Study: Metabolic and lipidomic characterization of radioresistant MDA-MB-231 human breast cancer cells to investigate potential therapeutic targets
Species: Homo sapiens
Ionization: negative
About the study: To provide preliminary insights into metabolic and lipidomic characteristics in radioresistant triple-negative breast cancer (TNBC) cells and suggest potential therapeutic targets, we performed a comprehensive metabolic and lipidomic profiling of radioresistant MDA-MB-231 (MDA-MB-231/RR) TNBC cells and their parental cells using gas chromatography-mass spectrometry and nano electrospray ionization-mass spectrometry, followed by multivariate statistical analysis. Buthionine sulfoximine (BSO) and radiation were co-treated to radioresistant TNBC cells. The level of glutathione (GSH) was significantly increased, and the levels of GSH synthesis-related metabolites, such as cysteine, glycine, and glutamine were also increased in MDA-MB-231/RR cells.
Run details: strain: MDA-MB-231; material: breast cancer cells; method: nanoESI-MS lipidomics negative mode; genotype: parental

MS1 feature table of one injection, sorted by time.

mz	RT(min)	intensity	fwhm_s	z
1013.6	1.11	2.0e3	8	-
578.0	1.11	5.2e3	4	-
593.3	1.11	4.2e3	4	-
576.0	1.11	4.1e3	11	-
613.0	1.11	3.6e3	7	-
580.1	1.11	3.3e3	3	-
1063.8	1.11	2.5e3	7	-
560.6	1.12	5.4e3	4	-
886.6	1.12	5.2e3	4	-
835.5	1.12	4.6e3	6	-
819.5	1.12	3.1e3	5	1
557.9	1.12	3.0e3	4	-
1064.5	1.12	2.8e3	10	-
553.1	1.12	2.1e3	10	-
805.3	1.12	3.5e3	5	-
642.2	1.12	2.8e3	4	-
766.5	1.12	2.2e3	4	-
534.4	1.12	5.0e3	2	-
810.7	1.12	3.0e3	3	-
613.8	1.12	2.7e3	1	-
813.5	1.12	2.1e3	7	-
873.5	1.12	2.1e3	3	-
592.4	1.12	4.3e3	5	-
836.5	1.12	3.8e3	7	-
534.1	1.12	3.2e3	6	-
579.3	1.12	2.8e3	11	-
624.2	1.12	2.8e3	12	-
776.5	1.12	2.3e3	2	-
761.1	1.12	5.3e3	9	-
606.3	1.12	3.0e3	9	-
618.1	1.12	3.0e3	8	-
631.1	1.12	2.7e3	9	-
1038.5	1.12	2.5e3	9	1
757.8	1.13	3.7e3	3	-
806.9	1.13	2.9e3	2	-
567.7	1.13	2.7e3	2	-
773.6	1.13	2.5e3	11	-
511.8	1.13	2.4e3	1	-
511.2	1.13	5.4e3	7	-
610.8	1.13	5.2e3	2	-
